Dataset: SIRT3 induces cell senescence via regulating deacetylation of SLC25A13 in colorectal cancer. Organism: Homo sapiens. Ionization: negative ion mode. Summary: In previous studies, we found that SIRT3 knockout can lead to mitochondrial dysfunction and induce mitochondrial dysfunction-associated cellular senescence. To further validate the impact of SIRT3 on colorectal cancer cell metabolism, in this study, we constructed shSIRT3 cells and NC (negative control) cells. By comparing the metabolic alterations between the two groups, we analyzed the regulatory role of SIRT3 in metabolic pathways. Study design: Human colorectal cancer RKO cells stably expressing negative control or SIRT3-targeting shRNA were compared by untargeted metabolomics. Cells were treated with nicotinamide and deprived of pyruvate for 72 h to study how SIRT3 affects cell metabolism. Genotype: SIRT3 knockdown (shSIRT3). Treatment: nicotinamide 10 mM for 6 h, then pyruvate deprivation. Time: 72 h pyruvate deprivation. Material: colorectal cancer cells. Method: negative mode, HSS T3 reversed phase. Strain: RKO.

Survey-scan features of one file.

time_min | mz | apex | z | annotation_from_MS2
11.78 | 775.5295 | 2.8e6 | - |
11.83 | 83.0232 | 3.1e6 | - |
11.83 | 144.9216 | 2.6e6 | - |
11.88 | 538.3133 | 7.1e7 | 1 |
11.88 | 500.2768 | 2.4e7 | 1 |
11.88 | 144.9216 | 3.0e6 | - |
11.90 | 476.2765 | 1.2e7 | 1 | LPE 18:2, C23H44NO7P [M-H]-
11.90 | 526.3129 | 3.1e6 | 1 |
11.93 | 524.2765 | 1.2e7 | 1 | LPE 22:6, C27H44NO7P [M-H]-
11.98 | 144.9216 | 3.5e6 | - |
11.98 | 87.0069 | 2.6e6 | - |
12.01 | 564.3285 | 4.5e6 | 1 | LPC 18:2, C26H50NO7P [M+HCOO]-
12.01 | 526.2923 | 3.5e6 | 1 |
12.03 | 476.2766 | 1.5e7 | 1 | LPE 18:2, C23H44NO7P [M-H]-
12.09 | 480.3079 | 1.9e7 | 1 |
12.09 | 526.3132 | 2.6e6 | 1 |
12.11 | 83.0232 | 5.5e6 | 1 |
12.12 | 100.9317 | 2.9e6 | - |
12.14 | 277.1433 | 8.0e6 | 1 |
12.16 | 388.1540 | 2.2e7 | 1 |
12.16 | 464.2763 | 2.4e6 | 1 | LPE 17:1, C22H44NO7P [M-H]-
12.17 | 84.9493 | 4.8e6 | - |
12.17 | 83.0232 | 4.4e6 | - |
12.17 | 100.9317 | 3.6e6 | - |
12.17 | 117.9268 | 3.5e6 | - |
12.19 | 82.9523 | 1.4e7 | - |
12.19 | 144.9216 | 1.1e7 | - |
12.20 | 452.2766 | 3.3e6 | 1 | LPE 16:0, C21H44NO7P [M-H]-
12.30 | 100.9317 | 4.3e6 | - |
12.33 | 233.1534 | 2.8e6 | - |
12.37 | 83.0232 | 4.0e6 | - |
12.37 | 99.9239 | 3.9e6 | - |
12.38 | 144.9216 | 2.1e7 | - |
12.38 | 145.9218 | 2.3e6 | - |
12.40 | 452.2767 | 1.1e7 | 1 | LPE 16:0, C21H44NO7P [M-H]-
12.40 | 355.1568 | 2.8e6 | 1 |
12.45 | 433.1388 | 4.9e6 | 1 |
12.48 | 83.0232 | 3.7e6 | - |
12.51 | 478.2922 | 1.9e7 | 1 | LPE 18:1, C23H46NO7P [M-H]-
12.51 | 100.9317 | 1.1e7 | - |
12.51 | 99.9239 | 5.5e6 | - |
12.51 | 372.1590 | 4.2e6 | 1 |
12.51 | 107.0345 | 4.1e6 | 1 |
12.51 | 117.9172 | 2.8e6 | - |
12.53 | 115.9189 | 9.3e7 | - |
12.53 | 116.9267 | 2.9e7 | - |
12.53 | 82.9523 | 1.2e7 | - |
12.53 | 370.2584 | 5.4e6 | 1 | C20H36NO5-
12.53 | 342.2458 | 5.4e6 | 1 |
12.53 | 84.9493 | 3.9e6 | - |
12.53 | 742.5366 | 3.3e6 | 1 |
12.53 | 714.5054 | 2.7e6 | 1 | PE 34:2, C39H74NO8P [M-H]-
12.53 | 354.2636 | 2.3e6 | - |
12.55 | 144.9216 | 3.7e7 | 1 |
12.55 | 116.9190 | 1.1e7 | 1 |
12.55 | 381.1724 | 8.9e6 | 1 |
12.55 | 132.9216 | 6.5e6 | - |
12.55 | 281.2474 | 5.3e6 | 1 |
12.55 | 113.9244 | 4.8e6 | - |
12.55 | 145.9218 | 4.4e6 | 1 |
12.55 | 716.5210 | 2.9e6 | 1 |
12.55 | 352.2479 | 2.5e6 | 1 | C20H34NO4-
12.58 | 128.0335 | 5.5e6 | - |
12.59 | 299.2579 | 2.2e6 | 1 |
12.64 | 249.1484 | 4.1e6 | 1 | C15H21O3-
12.64 | 84.0072 | 2.6e6 | - |
12.64 | 132.9216 | 2.4e6 | - |
12.67 | 83.0232 | 3.5e6 | - |
12.74 | 83.0232 | 3.3e6 | - |
12.82 | 83.0232 | 3.9e6 | - |
12.82 | 99.9239 | 2.5e6 | - |
12.82 | 132.9216 | 2.3e6 | - |
12.99 | 82.9523 | 6.2e6 | - |
12.99 | 99.9239 | 2.4e6 | - |
13.02 | 327.2317 | 8.0e6 | 1 |
13.02 | 427.1564 | 2.9e6 | 1 |
13.04 | 83.0232 | 4.1e6 | - |
13.12 | 271.2268 | 7.5e6 | 1 | C16H31O3-
13.14 | 83.0232 | 4.9e6 | - |
13.19 | 403.1566 | 3.8e6 | 1 |
13.19 | 112.9837 | 2.5e6 | - |
13.19 | 84.0072 | 2.4e6 | - |
13.19 | 392.2429 | 2.3e6 | - |
13.20 | 303.2317 | 1.1e7 | 1 |
13.20 | 99.9239 | 3.9e6 | - |
13.20 | 145.9218 | 2.7e6 | - |
13.20 | 269.2112 | 2.6e6 | 1 |
13.22 | 82.9523 | 6.4e6 | - |
13.23 | 115.9189 | 7.3e7 | - |
13.23 | 144.9216 | 2.7e7 | 1 |
13.23 | 116.9266 | 1.6e7 | - |
13.23 | 100.9317 | 9.5e6 | - |
13.23 | 116.9190 | 8.2e6 | 1 |
13.23 | 297.2423 | 7.7e6 | 1 |
13.23 | 132.9216 | 4.6e6 | - |
13.23 | 113.9244 | 3.7e6 | - |
13.23 | 342.2272 | 3.4e6 | 1 | C18H32NO5-
13.23 | 84.9493 | 2.3e6 | - |
13.25 | 409.2005 | 5.4e6 | 1 | C25H29O5-
13.28 | 106.0392 | 3.7e7 | 1 |
13.37 | 144.9216 | 2.1e7 | - |
13.37 | 379.1567 | 3.4e6 | 1 |
13.38 | 83.0232 | 4.8e6 | - |
13.38 | 145.0503 | 3.1e6 | 1 |
13.46 | 325.1830 | 6.2e7 | 1 | C18H29O3S-
13.46 | 311.1675 | 3.8e7 | 1 | C17H27O3S-
13.46 | 473.2808 | 2.2e7 | 1 |
13.46 | 339.1985 | 9.1e6 | 1 |
13.46 | 297.1517 | 5.6e6 | 1 |
13.46 | 293.1782 | 4.6e6 | 1 |
13.46 | 888.6210 | 4.5e6 | 1 |
13.48 | 231.9304 | 1.5e7 | - |
13.48 | 342.8535 | 9.7e6 | - |
13.48 | 174.9544 | 9.6e6 | - |
13.48 | 189.9300 | 6.3e6 | - |
13.48 | 883.5313 | 5.6e6 | 1 | PI 38:5, C47H81O13P [M-H]-
13.48 | 626.2222 | 5.3e6 | - |
13.48 | 885.5461 | 5.1e6 | 1 |
13.48 | 337.8610 | 5.0e6 | - |
13.48 | 362.8740 | 4.2e6 | 1 |
13.48 | 619.2866 | 3.7e6 | 1 |
13.48 | 322.8855 | 3.4e6 | - |
13.48 | 209.9175 | 2.9e6 | - |
13.48 | 546.2795 | 2.8e6 | - |
13.48 | 92.9271 | 2.7e6 | - |
13.48 | 344.8497 | 2.6e6 | - |
13.48 | 260.9151 | 2.6e6 | - |
13.48 | 857.5154 | 2.3e6 | 1 |
13.49 | 478.2923 | 8.5e7 | 1 | LPE 18:1, C23H46NO7P [M-H]-
13.49 | 192.9273 | 1.8e7 | - |
13.49 | 194.9227 | 7.3e6 | - |
13.49 | 452.2767 | 7.2e6 | 1 | LPE 16:0, C21H44NO7P [M-H]-
13.49 | 540.3288 | 6.9e6 | 1 |
13.49 | 90.9317 | 6.9e6 | - |
13.49 | 599.3182 | 6.8e6 | 1 | LPI 18:0, C27H53O12P [M-H]-
13.49 | 338.8576 | 6.5e6 | - |
13.49 | 436.2817 | 6.4e6 | 1 | C21H43NO6P-
13.49 | 834.5263 | 6.1e6 | 1 | PS 40:6, C46H78NO10P [M-H]-
13.49 | 776.5417 | 5.4e6 | 1 |
13.49 | 597.3024 | 4.6e6 | 1 |
13.49 | 464.3128 | 4.4e6 | 1 | C23H47NO6P-
13.49 | 747.5634 | 4.3e6 | 1 |
13.49 | 89.9239 | 4.0e6 | - |
13.49 | 146.9641 | 2.8e6 | - |
13.49 | 774.5264 | 2.7e6 | 1 | PC 32:2, C40H76NO8P [M+HCOO]-
13.49 | 786.5265 | 2.5e6 | 1 |
13.49 | 146.9215 | 2.5e6 | - |
13.49 | 571.2869 | 2.4e6 | 1 |
13.51 | 226.9078 | 3.6e6 | - |
13.52 | 146.9368 | 5.3e6 | 1 |
13.52 | 207.9172 | 5.2e6 | - |
13.52 | 132.8660 | 4.9e6 | - |
13.54 | 224.9074 | 1.2e7 | - |
13.54 | 197.8882 | 3.2e6 | - |
13.54 | 104.9262 | 2.4e6 | - |
13.55 | 128.0335 | 5.9e6 | - |
13.55 | 103.9184 | 4.5e6 | - |
13.55 | 134.8631 | 2.9e6 | - |
13.57 | 190.9269 | 2.6e7 | 1 |
13.57 | 336.8574 | 7.3e6 | - |
13.57 | 146.9368 | 5.6e6 | 1 |
13.57 | 187.8594 | 3.0e6 | - |
13.58 | 214.8785 | 1.2e7 | 1 |
13.65 | 216.8755 | 3.4e6 | - |
13.66 | 241.8977 | 2.2e7 | 1 |
13.68 | 307.8548 | 3.1e6 | - |
13.73 | 243.8980 | 7.1e6 | - |
13.73 | 245.8936 | 2.7e6 | - |
13.73 | 215.8671 | 2.2e6 | - |
13.74 | 114.9322 | 3.4e6 | - |
13.74 | 144.9216 | 3.1e6 | - |
13.74 | 276.8666 | 2.4e6 | - |
13.74 | 249.8476 | 2.3e6 | - |
13.76 | 161.9119 | 2.4e6 | - |
13.79 | 89.0226 | 1.5e7 | - |
13.79 | 99.9239 | 5.5e6 | - |
13.79 | 173.9245 | 4.1e6 | - |
13.79 | 205.8382 | 3.0e6 | - |
13.79 | 207.8353 | 2.9e6 | - |
13.81 | 197.8064 | 4.9e6 | - |
13.81 | 100.9317 | 3.8e6 | - |
13.81 | 195.8093 | 3.6e6 | - |
13.81 | 199.8035 | 2.3e6 | - |
13.82 | 290.8526 | 5.8e6 | 1 |
13.82 | 134.8930 | 4.3e6 | - |
13.84 | 116.9267 | 2.7e8 | 1 |
13.84 | 216.8523 | 3.3e7 | - |
13.84 | 117.9268 | 3.1e7 | 1 |
13.84 | 115.9189 | 2.8e7 | 1 |
13.84 | 114.9323 | 1.4e7 | - |
13.84 | 144.9216 | 1.1e7 | 1 |
13.84 | 316.7773 | 8.2e6 | 1 |
13.84 | 217.8525 | 7.8e6 | 1 |
13.84 | 112.9838 | 7.1e6 | 1 |
13.84 | 261.8499 | 5.2e6 | 1 |
13.84 | 214.8579 | 3.4e6 | - |
13.84 | 200.8573 | 2.3e6 | - |
13.85 | 134.8928 | 3.5e6 | - |
13.94 | 579.0249 | 6.1e6 | 1 | Uridine 5'-diphosphoglucuronic acid, C15H22N2O18P2 [M-H]-
13.95 | 89.0226 | 1.5e7 | - |
14.15 | 89.0226 | 1.3e7 | - |
14.30 | 88.9862 | 5.1e6 | - |
14.38 | 89.0226 | 1.7e7 | - |
14.43 | 88.9862 | 6.3e6 | - |
14.51 | 88.9862 | 7.8e6 | - |
14.63 | 89.0226 | 2.0e7 | - |
14.75 | 89.0226 | 2.0e7 | - |
14.83 | 88.9862 | 9.9e6 | - |
